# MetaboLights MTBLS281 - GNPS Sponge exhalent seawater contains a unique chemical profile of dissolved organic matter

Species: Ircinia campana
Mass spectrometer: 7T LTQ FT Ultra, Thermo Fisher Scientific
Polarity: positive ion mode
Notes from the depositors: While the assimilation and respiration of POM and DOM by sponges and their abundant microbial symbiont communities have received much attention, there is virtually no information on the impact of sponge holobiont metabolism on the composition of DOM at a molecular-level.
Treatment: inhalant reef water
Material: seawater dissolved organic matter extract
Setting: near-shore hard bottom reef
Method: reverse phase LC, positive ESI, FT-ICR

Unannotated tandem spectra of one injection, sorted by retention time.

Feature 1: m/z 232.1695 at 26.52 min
<215.1063, 999>;
<191.1297, 639>;
<205.0806, 493>;
<216.1187, 340>;
<188.0369, 295>;
<174.0477, 290>;
<175.0380, 214>;
<163.1236, 129>;
<203.1378, 129>;
<218.0882, 127>;
<151.0540, 124>;
<192.1486, 113>;
<164.8996, 111>;
<175.9808, 104>;
<177.1892, 97>;
<162.0995, 93>;
<206.1546, 89>;
<201.1657, 86>;
<190.1298, 86>;
<159.8879, 85>;
<204.1262, 79>;
<197.2003, 75>;
<95.1145, 72>;
<172.8831, 58>;
<161.1076, 58>;
<148.0323, 55>;
<171.1291, 50>;
<143.1165, 49>;
<202.1761, 47>;
<133.1405, 41>;
<118.0076, 41>

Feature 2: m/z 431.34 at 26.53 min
<413.1985, 999>;
<387.2531, 112>;
<414.1728, 111>;
<385.1659, 68>;
<388.1036, 67>;
<403.0278, 66>;
<372.1024, 49>;
<373.1002, 48>

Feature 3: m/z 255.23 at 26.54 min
<237.1410, 999>;
<213.0845, 262>;
<227.0932, 250>;
<240.1501, 241>;
<238.1575, 211>;
<241.0874, 169>;
<228.2271, 164>;
<212.0387, 162>;
<219.1837, 158>;
<209.1210, 128>;
<196.1255, 115>;
<159.0937, 88>;
<194.0597, 78>;
<170.9626, 78>;
<181.0766, 76>;
<166.9479, 70>;
<211.0982, 68>;
<163.1417, 66>;
<186.0061, 62>;
<199.2154, 62>;
<223.2822, 57>;
<185.0404, 54>;
<149.1027, 54>;
<166.1826, 52>;
<132.1222, 52>;
<210.1839, 50>;
<200.0332, 49>;
<142.0014, 48>;
<124.8594, 48>;
<191.2010, 46>;
<90.9804, 43>;
<163.9737, 43>

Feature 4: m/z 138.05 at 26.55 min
<110.0474, 999>;
<96.9297, 729>;
<119.9286, 399>;
<121.0344, 346>;
<68.9527, 246>;
<109.0893, 159>;
<83.9903, 125>;
<95.1075, 54>

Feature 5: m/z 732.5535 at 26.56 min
<714.4156, 999>;
<715.0634, 544>;
<704.3926, 399>;
<460.1833, 347>;
<443.2328, 316>;
<476.3370, 291>;
<622.0948, 287>;
<478.2214, 285>;
<499.0399, 273>;
<474.4035, 247>;
<369.9852, 226>;
<651.2244, 212>;
<558.6645, 203>;
<601.1804, 201>;
<660.2825, 177>;
<546.0165, 164>;
<548.0366, 163>;
<559.5858, 163>;
<584.2038, 158>;
<406.2537, 151>;
<673.3210, 143>;
<468.2448, 141>;
<255.1588, 124>;
<357.3098, 123>;
<268.1574, 110>;
<350.9106, 108>;
<496.2025, 107>;
<317.1683, 106>;
<490.4152, 103>;
<528.3614, 102>;
<396.1135, 94>;
<471.7820, 90>;
<568.3665, 88>;
<596.1162, 87>;
<544.3719, 84>;
<287.2804, 81>

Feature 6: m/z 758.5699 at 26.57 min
<525.1517, 999>;
<740.5044, 978>;
<670.4218, 751>;
<695.9631, 651>;
<739.9641, 642>;
<445.3281, 591>;
<622.2520, 535>;
<656.1307, 491>;
<741.1680, 487>;
<421.8865, 475>;
<722.1706, 474>;
<659.5540, 429>;
<500.8031, 407>;
<405.2226, 406>;
<613.1019, 368>;
<653.6051, 331>;
<386.9823, 317>;
<715.3973, 311>;
<453.3120, 303>;
<380.0777, 302>;
<689.9974, 302>;
<385.8884, 298>;
<647.9259, 285>;
<470.2306, 268>;
<543.0654, 268>;
<334.1809, 266>;
<487.2554, 262>;
<588.3989, 256>;
<418.2323, 239>;
<401.1098, 236>;
<325.9546, 232>;
<537.0929, 232>;
<475.4578, 227>;
<635.5042, 223>;
<652.2335, 219>;
<691.6181, 201>

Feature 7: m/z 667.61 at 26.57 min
<649.2947, 999>;
<650.2888, 761>;
<657.9353, 706>;
<609.1262, 612>;
<551.5119, 610>;
<609.6580, 477>;
<645.2200, 407>;
<621.0970, 404>;
<595.4701, 388>;
<318.9418, 332>;
<623.5270, 315>;
<490.4651, 275>;
<429.0728, 268>;
<421.3010, 264>;
<395.3243, 264>;
<372.3342, 244>;
<639.3148, 240>;
<626.5632, 239>;
<267.0804, 239>;
<603.8492, 239>;
<599.4836, 224>;
<346.9470, 224>;
<565.2423, 220>;
<550.9346, 215>;
<573.2186, 215>;
<500.2107, 213>;
<346.0327, 213>;
<502.1510, 195>;
<492.2954, 188>;
<360.0673, 183>;
<446.1369, 180>;
<493.4093, 166>;
<449.4506, 161>;
<422.2392, 158>;
<386.2519, 156>;
<432.1776, 154>

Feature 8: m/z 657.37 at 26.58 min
<639.2512, 999>;
<614.2820, 884>;
<611.0043, 821>;
<629.2885, 676>;
<613.1869, 675>;
<640.1796, 642>;
<598.3017, 619>;
<486.1665, 529>;
<621.4078, 486>;
<525.1378, 397>;
<481.4484, 330>;
<577.1391, 328>;
<316.2062, 301>;
<642.0582, 296>;
<230.0799, 276>;
<439.2454, 264>;
<312.9903, 255>;
<483.5555, 237>;
<495.3934, 234>;
<335.3025, 233>;
<555.1306, 232>;
<534.4112, 224>;
<363.3181, 219>;
<305.2037, 217>;
<625.4033, 205>;
<482.3270, 192>;
<430.1179, 184>;
<418.9216, 179>;
<274.1608, 178>;
<581.3065, 178>;
<627.2421, 174>;
<508.3638, 171>;
<579.1617, 168>;
<586.4402, 167>;
<599.0978, 166>;
<585.1843, 165>

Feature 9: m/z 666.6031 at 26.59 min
<648.2082, 999>;
<649.1319, 590>;
<595.0884, 301>;
<620.2958, 296>;
<495.7052, 248>;
<623.1802, 245>;
<622.2655, 230>;
<519.2287, 225>;
<652.2862, 199>;
<520.1899, 173>;
<553.3076, 160>;
<604.2901, 156>;
<300.9919, 149>;
<625.6010, 141>;
<411.2128, 141>;
<536.3690, 137>;
<602.0329, 130>;
<583.2739, 128>;
<500.2328, 122>;
<413.9880, 121>;
<638.9604, 117>;
<591.6522, 115>;
<363.0868, 112>;
<308.1284, 111>;
<507.4350, 110>;
<563.4305, 108>;
<434.0029, 97>;
<609.1567, 94>;
<321.0323, 89>;
<462.3158, 85>;
<377.3691, 85>;
<521.0786, 84>;
<263.0670, 83>;
<346.1712, 75>;
<508.1844, 75>;
<606.2460, 75>

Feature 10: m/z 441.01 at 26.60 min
<423.2070, 999>;
<422.1148, 561>;
<379.3577, 165>;
<382.2914, 155>;
<397.1918, 146>;
<424.1100, 136>;
<383.1484, 133>;
<395.9066, 121>;
<295.2129, 119>;
<412.0947, 119>;
<398.2533, 107>;
<399.1978, 90>;
<369.2368, 89>;
<394.2716, 88>;
<169.0487, 84>;
<405.0041, 84>;
<378.2558, 82>;
<395.1285, 80>;
<400.4111, 80>;
<263.0012, 75>;
<411.1046, 75>;
<413.2943, 75>;
<353.9638, 74>;
<396.4159, 73>;
<377.3378, 68>;
<380.3317, 67>;
<352.3325, 65>;
<326.0748, 62>;
<316.2007, 57>;
<326.8886, 56>;
<372.9780, 54>;
<163.9942, 51>;
<370.0993, 51>;
<346.2236, 46>;
<365.3526, 44>;
<404.2236, 42>

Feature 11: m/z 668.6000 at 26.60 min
<650.2784, 999>;
<651.2793, 699>;
<535.3378, 540>;
<633.1010, 487>;
<624.2149, 461>;
<545.0651, 347>;
<611.5203, 336>;
<587.0010, 293>;
<589.3558, 276>;
<509.3374, 272>;
<609.3013, 267>;
<317.0743, 254>;
<393.1541, 250>;
<494.3859, 241>;
<548.3155, 232>;
<625.6009, 227>;
<328.2218, 211>;
<599.9814, 200>;
<605.2831, 195>;
<516.9613, 195>;
<640.1851, 184>;
<641.2409, 183>;
<622.2332, 181>;
<586.2747, 169>;
<610.4825, 167>;
<339.2578, 165>;
<607.5989, 156>;
<330.1828, 153>;
<362.9463, 151>;
<604.4709, 150>;
<345.2610, 147>;
<463.0893, 147>;
<531.5970, 145>;
<488.4235, 142>;
<347.4137, 140>;
<460.0047, 135>

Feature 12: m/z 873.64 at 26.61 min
<855.2503, 999>;
<793.2321, 389>;
<828.7219, 339>;
<472.1479, 269>;
<842.4326, 249>;
<837.1927, 245>;
<813.2566, 240>;
<609.0797, 213>;
<555.2218, 199>;
<519.0989, 189>;
<666.7548, 188>;
<607.0969, 184>;
<612.2118, 183>;
<526.3488, 183>;
<656.8479, 168>;
<779.2227, 164>;
<715.5580, 163>;
<517.3091, 148>;
<487.0853, 141>;
<755.6680, 140>;
<506.3513, 131>;
<815.3235, 129>;
<794.6588, 125>;
<504.3276, 122>;
<389.3274, 119>;
<643.2501, 115>;
<430.0359, 113>;
<475.2334, 112>;
<783.0638, 110>;
<719.8779, 92>;
<713.2933, 71>;
<639.1166, 69>;
<827.9415, 66>;
<637.0283, 58>;
<699.3829, 56>;
<527.0487, 56>

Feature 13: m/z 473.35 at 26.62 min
<431.1697, 999>;
<413.2555, 924>;
<455.2111, 375>;
<456.1116, 155>;
<454.4731, 84>;
<427.1595, 81>;
<415.1209, 73>;
<411.1660, 67>;
<457.4829, 61>;
<444.2570, 60>;
<412.1775, 60>;
<429.2023, 51>;
<445.3858, 49>;
<436.1857, 48>;
<430.0835, 47>;
<428.0456, 46>;
<375.2927, 42>;
<438.3678, 40>

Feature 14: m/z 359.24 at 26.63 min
<341.1093, 999>;
<342.2253, 474>;
<314.1583, 242>;
<323.1839, 183>;
<286.1327, 151>;
<331.0923, 146>;
<313.1495, 129>;
<300.1859, 127>;
<298.1625, 122>;
<299.1462, 101>;
<287.0265, 99>;
<343.2519, 97>;
<301.1366, 95>;
<316.8735, 92>;
<297.1252, 88>;
<318.1213, 86>;
<332.2671, 84>;
<315.1041, 80>;
<327.2761, 76>;
<340.2224, 71>;
<330.4110, 67>;
<187.1495, 64>;
<272.1671, 61>;
<257.2882, 60>;
<328.1139, 58>;
<162.1111, 57>;
<261.1002, 54>;
<241.8600, 54>;
<304.0056, 48>;
<263.1136, 48>;
<295.2388, 48>;
<273.1055, 47>;
<265.3249, 44>;
<261.9290, 44>;
<217.2641, 43>;
<274.2196, 41>

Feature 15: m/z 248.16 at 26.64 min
<230.1383, 999>;
<231.1620, 290>;
<220.1918, 192>;
<204.0900, 162>;
<205.1602, 133>;
<206.2216, 128>;
<202.2404, 108>;
<203.0836, 101>;
<192.1808, 94>;
<216.1778, 62>;
<188.1213, 55>;
<190.1981, 55>;
<175.0284, 54>;
<219.2187, 53>;
<189.0521, 52>;
<191.0459, 40>

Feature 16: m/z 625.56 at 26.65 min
<373.1816, 999>;
<607.2513, 639>;
<551.5014, 458>;
<608.1299, 401>;
<568.9540, 306>;
<566.1586, 258>;
<581.6461, 256>;
<369.2424, 220>;
<579.1816, 210>;
<372.1352, 148>;
<509.1279, 144>;
<564.8926, 137>;
<538.2839, 137>;
<606.6579, 136>;
<567.2330, 127>;
<423.0259, 120>;
<393.1170, 113>;
<414.1361, 111>;
<492.3884, 109>;
<533.3405, 93>;
<580.0015, 93>;
<307.9882, 93>;
<582.3101, 91>;
<501.1834, 88>;
<307.3379, 87>;
<390.7162, 87>;
<589.1138, 85>;
<570.0692, 78>;
<497.7164, 77>;
<608.7227, 76>;
<408.1030, 71>;
<238.7982, 70>;
<583.3860, 70>;
<587.3300, 69>;
<530.1750, 67>;
<262.1468, 66>

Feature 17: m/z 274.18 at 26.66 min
<256.0767, 999>;
<246.0585, 452>;
<257.1296, 416>;
<228.0957, 270>;
<216.1158, 234>;
<230.0965, 195>;
<214.0590, 191>;
<232.0455, 182>;
<229.0288, 163>;
<215.0085, 151>;
<202.1726, 133>;
<200.0914, 130>;
<259.1965, 124>;
<174.1265, 116>;
<216.9833, 112>;
<245.0273, 109>;
<218.0128, 107>;
<244.0687, 101>;
<231.1028, 95>;
<238.2381, 93>;
<190.0638, 92>;
<242.1268, 88>;
<146.1683, 82>;
<190.9503, 79>;
<188.0113, 70>;
<265.7827, 61>;
<121.8905, 61>;
<204.2211, 57>;
<157.1114, 49>;
<146.9789, 48>;
<180.1426, 46>;
<195.1251, 46>;
<162.1865, 46>;
<212.1525, 42>;
<108.9495, 41>

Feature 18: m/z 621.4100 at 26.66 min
<621.4020, 999>;
<577.1913, 237>;
<602.9765, 178>;
<561.3237, 57>;
<603.5070, 55>;
<549.4277, 51>;
<505.5185, 43>;
<576.5287, 40>;
<389.2993, 38>;
<575.3409, 36>;
<491.1200, 34>;
<474.8286, 33>;
<559.9963, 32>;
<503.3267, 31>;
<519.3248, 29>;
<376.1323, 29>;
<354.1498, 29>;
<578.4045, 29>;
<293.2273, 28>;
<564.1749, 28>;
<372.2177, 28>;
<358.2676, 27>;
<551.2614, 26>;
<604.2639, 26>;
<323.1468, 25>;
<286.0567, 25>;
<579.3276, 24>;
<553.1010, 24>;
<460.1486, 24>;
<435.1067, 23>;
<352.1314, 22>;
<493.0118, 22>;
<392.1702, 22>;
<594.2654, 20>;
<371.3964, 20>;
<364.9925, 19>

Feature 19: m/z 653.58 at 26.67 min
<635.0537, 999>;
<591.7409, 396>;
<617.5235, 391>;
<635.6570, 290>;
<614.3319, 228>;
<577.0394, 225>;
<382.8492, 223>;
<527.2976, 221>;
<529.1384, 202>;
<334.3830, 192>;
<477.1510, 183>;
<306.3044, 180>;
<623.7664, 180>;
<313.1349, 175>;
<607.3432, 167>;
<559.0497, 166>;
<537.1903, 163>;
<597.2354, 161>;
<582.4362, 153>;
<533.0691, 145>;
<545.1732, 144>;
<567.6259, 142>;
<491.1092, 142>;
<610.2690, 134>;
<316.0699, 133>;
<480.2345, 129>;
<636.1642, 124>;
<463.3326, 123>;
<528.1454, 114>;
<402.9181, 109>;
<448.4327, 108>;
<618.3904, 107>;
<341.0053, 105>;
<593.7614, 104>;
<320.1434, 104>;
<517.6133, 100>

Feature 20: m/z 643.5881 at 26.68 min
<625.2296, 999>;
<599.1879, 521>;
<600.0901, 332>;
<497.2637, 282>;
<607.3077, 180>;
<626.0031, 165>;
<317.0215, 157>;
<528.9530, 135>;
<615.3207, 128>;
<563.3596, 116>;
<370.2189, 111>;
<484.4661, 109>;
<598.3333, 107>;
<581.9250, 100>;
<581.3817, 99>;
<606.7762, 96>;
<277.2406, 94>;
<543.1572, 91>;
<482.2138, 90>;
<616.1243, 89>;
<397.3755, 76>;
<520.1585, 76>;
<415.4990, 75>;
<307.7534, 74>;
<365.9934, 74>;
<609.0814, 70>;
<473.4211, 68>;
<386.1577, 66>;
<465.2383, 66>;
<607.9148, 65>;
<574.8395, 60>;
<485.0876, 60>;
<471.5531, 60>;
<271.2247, 58>;
<523.3224, 58>;
<554.4072, 53>

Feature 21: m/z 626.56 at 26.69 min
<569.3025, 999>;
<373.2383, 851>;
<582.3218, 805>;
<608.4426, 607>;
<552.3279, 493>;
<599.1906, 465>;
<374.1743, 457>;
<609.2555, 447>;
<369.3926, 391>;
<420.0494, 337>;
<545.2062, 316>;
<551.6871, 295>;
<543.7297, 250>;
<568.3459, 234>;
<391.4074, 233>;
<598.4218, 225>;
<507.4603, 221>;
<594.6006, 209>;
<565.1288, 200>;
<481.3352, 197>;
<567.6031, 189>;
<566.3259, 181>;
<583.5342, 177>;
<333.1409, 175>;
<392.0104, 172>;
<491.3161, 168>;
<317.1070, 165>;
<546.2606, 160>;
<582.9187, 160>;
<473.2155, 157>;
<411.2390, 153>;
<236.9944, 150>;
<427.2431, 149>;
<372.1503, 148>;
<428.1802, 146>;
<581.1630, 143>

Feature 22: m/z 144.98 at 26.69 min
<127.0972, 999>;
<98.9221, 427>;
<128.0081, 272>;
<98.0667, 231>;
<85.9940, 203>;
<72.9928, 91>

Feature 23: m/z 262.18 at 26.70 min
<244.0625, 999>;
<216.1526, 245>;
<245.0782, 226>;
<202.1712, 211>;
<234.2607, 157>;
<217.1641, 124>;
<218.2156, 119>;
<189.0576, 118>;
<219.2414, 112>;
<220.1909, 94>;
<247.2097, 76>;
<188.0051, 71>;
<204.1504, 69>;
<162.1019, 62>;
<206.0506, 62>;
<226.1308, 61>;
<203.2026, 55>;
<176.0954, 54>;
<232.2413, 52>;
<185.9673, 44>;
<190.0780, 44>;
<230.2364, 42>;
<233.2483, 41>;
<163.9274, 40>

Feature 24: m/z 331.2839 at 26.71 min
<313.2579, 999>;
<314.1213, 77>

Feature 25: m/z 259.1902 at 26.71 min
<241.0506, 999>;
<231.0937, 60>;
<200.0039, 50>;
<242.1279, 45>

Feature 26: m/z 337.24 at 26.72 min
<319.1205, 999>;
<319.9955, 214>;
<292.1096, 157>;
<293.1983, 155>;
<294.0449, 150>;
<309.2960, 136>;
<301.1004, 102>;
<291.1567, 94>;
<296.2900, 92>;
<295.1982, 90>;
<273.0704, 85>;
<236.1525, 60>;
<322.9677, 58>;
<302.1109, 56>;
<257.0858, 54>;
<307.0598, 53>;
<310.1548, 48>;
<308.0728, 46>;
<252.0888, 46>;
<250.1665, 42>;
<263.2232, 42>

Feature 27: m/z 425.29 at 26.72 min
<407.0937, 999>;
<408.2306, 338>;
<381.1762, 277>;
<389.1823, 150>;
<382.2657, 147>;
<393.0042, 127>;
<397.3111, 96>;
<380.2706, 96>;
<379.1956, 84>;
<367.1472, 81>;
<337.1859, 71>;
<384.1215, 69>;
<294.2622, 66>;
<258.2610, 64>;
<395.4605, 60>;
<383.1626, 60>;
<363.0497, 56>;
<183.0923, 55>;
<365.0531, 51>;
<346.2851, 50>;
<357.1937, 50>;
<353.0999, 47>;
<281.2568, 44>;
<348.9174, 43>;
<310.3374, 43>;
<309.2922, 41>;
<366.3202, 41>;
<306.2749, 40>

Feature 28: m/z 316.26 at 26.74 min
<242.0614, 999>;
<241.0051, 303>;
<186.0485, 129>;
<259.9765, 118>;
<185.0334, 101>;
<298.1274, 58>

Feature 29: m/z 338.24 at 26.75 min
<320.0690, 999>;
<321.2174, 417>;
<292.1823, 272>;
<278.3496, 159>;
<310.2388, 155>;
<324.1499, 129>;
<294.9745, 126>;
<296.0826, 121>;
<274.0291, 108>;
<240.1594, 106>;
<293.2431, 106>;
<294.0332, 94>;
<266.1542, 84>;
<230.9670, 84>;
<279.2805, 83>;
<323.1324, 81>;
<226.0614, 73>;
<297.3513, 66>;
<306.2836, 62>;
<308.1337, 61>;
<280.2145, 59>;
<201.0545, 56>;
<199.1670, 53>;
<191.9142, 51>;
<250.2684, 49>;
<281.2076, 46>;
<319.2292, 45>;
<229.0703, 44>;
<302.2191, 43>;
<307.2018, 42>;
<212.1103, 42>;
<267.0680, 40>

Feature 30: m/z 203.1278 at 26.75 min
<185.0925, 999>;
<175.1969, 269>;
<188.2066, 151>;
<162.1695, 85>;
<161.1522, 81>;
<185.9677, 58>;
<128.9550, 57>

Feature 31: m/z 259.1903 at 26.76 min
<242.0707, 999>;
<202.0586, 65>;
<243.0861, 53>;
<232.1102, 53>;
<214.1034, 52>;
<217.0011, 50>;
<216.0142, 45>

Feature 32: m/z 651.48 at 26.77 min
<337.2169, 999>;
<634.1944, 669>;
<632.8836, 551>;
<633.3903, 454>;
<607.2936, 407>;
<563.1199, 197>;
<615.0692, 175>;
<616.0564, 168>;
<544.9390, 167>;
<592.5839, 165>;
<605.5151, 145>;
<593.5569, 135>;
<583.3086, 128>;
<609.1743, 125>;
<491.2838, 114>;
<608.3687, 112>;
<375.2440, 105>;
<398.0458, 105>;
<520.0994, 104>;
<523.4715, 103>;
<567.5076, 102>;
<533.9953, 102>;
<516.4396, 101>;
<509.3765, 99>;
<335.1540, 92>;
<401.1348, 91>;
<374.2436, 88>;
<501.1588, 87>;
<622.1179, 84>;
<579.5486, 84>;
<568.9373, 83>;
<553.3276, 80>;
<566.9735, 80>;
<589.1484, 78>;
<473.5561, 73>;
<546.6531, 73>

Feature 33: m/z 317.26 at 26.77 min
<243.0706, 999>;
<299.1142, 435>;
<242.0549, 372>;
<241.0729, 201>;
<261.0941, 170>;
<271.1964, 100>;
<300.3033, 98>;
<289.0800, 91>;
<187.1182, 86>;
<186.0754, 83>;
<258.0324, 78>;
<273.1675, 67>;
<185.0150, 67>;
<260.2158, 54>;
<259.1187, 41>

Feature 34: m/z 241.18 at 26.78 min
<185.0077, 999>;
<223.0026, 205>;
<213.1115, 80>;
<224.0764, 51>;
<196.2091, 43>;
<182.2021, 41>;
<181.0457, 41>

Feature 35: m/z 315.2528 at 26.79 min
<241.0588, 999>;
<185.0983, 176>;
<258.9943, 115>

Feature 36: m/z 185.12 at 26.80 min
<139.0114, 999>;
<120.9401, 449>;
<167.0047, 287>;
<148.9527, 269>;
<156.9655, 59>;
<81.0416, 51>;
<131.0290, 50>;
<111.0138, 46>

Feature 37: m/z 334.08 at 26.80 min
<316.1250, 999>;
<290.1831, 238>;
<317.1286, 208>;
<288.1760, 204>;
<315.1581, 199>;
<306.2210, 186>;
<289.2262, 130>;
<204.1653, 124>;
<305.1165, 120>;
<274.0580, 116>;
<275.1683, 106>;
<286.9579, 103>;
<272.1438, 87>;
<302.3032, 84>;
<263.1003, 71>;
<297.0823, 69>;
<243.2730, 60>;
<220.2416, 60>;
<264.0264, 59>;
<319.2458, 58>;
<188.1500, 55>;
<231.0725, 54>;
<252.1378, 50>;
<260.1513, 47>;
<233.2832, 46>;
<222.0068, 44>;
<176.1192, 43>;
<304.1256, 42>;
<275.9262, 41>;
<298.2161, 40>

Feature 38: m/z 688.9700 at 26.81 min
<670.2010, 999>;
<643.0608, 636>;
<645.3975, 624>;
<671.4078, 600>;
<661.5228, 507>;
<620.9100, 435>;
<670.8277, 406>;
<586.5679, 369>;
<612.1417, 363>;
<656.4213, 334>;
<630.2903, 304>;
<642.3068, 299>;
<234.1626, 292>;
<606.3781, 281>;
<644.4064, 261>;
<399.2783, 233>;
<502.4811, 231>;
<322.2288, 231>;
<609.2905, 231>;
<315.2449, 224>;
<387.4501, 213>;
<356.3217, 209>;
<617.1666, 205>;
<355.1357, 197>;
<359.0527, 196>;
<539.6044, 192>;
<292.2975, 190>;
<426.4120, 185>;
<371.9390, 182>;
<599.9860, 181>;
<293.3028, 180>;
<546.3386, 179>;
<652.2850, 178>;
<282.2650, 174>;
<394.4858, 173>;
<632.5748, 172>

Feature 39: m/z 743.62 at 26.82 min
<725.6417, 999>;
<726.3953, 909>;
<487.2514, 769>;
<419.0659, 584>;
<531.4871, 558>;
<275.1479, 518>;
<699.4462, 516>;
<536.4814, 508>;
<428.9547, 494>;
<380.0861, 397>;
<697.0800, 397>;
<510.3342, 396>;
<707.5715, 384>;
<627.2868, 369>;
<442.1584, 340>;
<681.1800, 332>;
<683.5300, 319>;
<524.8483, 312>;
<343.9686, 304>;
<560.5605, 300>;
<488.9822, 293>;
<502.5422, 282>;
<388.3134, 272>;
<671.3074, 270>;
<479.1467, 270>;
<458.4917, 262>;
<567.4997, 262>;
<662.4722, 260>;
<402.9980, 258>;
<633.3364, 251>;
<715.2347, 246>;
<607.1158, 229>;
<576.2533, 229>;
<220.1548, 221>;
<431.4102, 221>;
<727.7463, 220>

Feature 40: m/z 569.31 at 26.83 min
<551.2319, 999>;
<507.2001, 548>;
<525.2903, 400>;
<526.3747, 400>;
<552.3520, 351>;
<541.1448, 335>;
<432.1638, 307>;
<523.1967, 238>;
<550.2374, 228>;
<524.1987, 221>;
<487.3031, 214>;
<497.4261, 172>;
<393.1488, 162>;
<470.9151, 158>;
<423.0078, 145>;
<485.3156, 142>;
<481.2607, 138>;
<439.2397, 138>;
<424.3506, 137>;
<376.1226, 132>;
<451.4570, 130>;
<537.2926, 120>;
<539.4891, 117>;
<364.1540, 115>;
<446.3875, 113>;
<395.2999, 109>;
<437.1849, 105>;
<510.3688, 105>;
<511.4573, 102>;
<540.3599, 101>;
<355.0635, 90>;
<533.3115, 85>;
<466.3298, 85>;
<368.3746, 85>;
<529.2616, 84>;
<452.2168, 84>
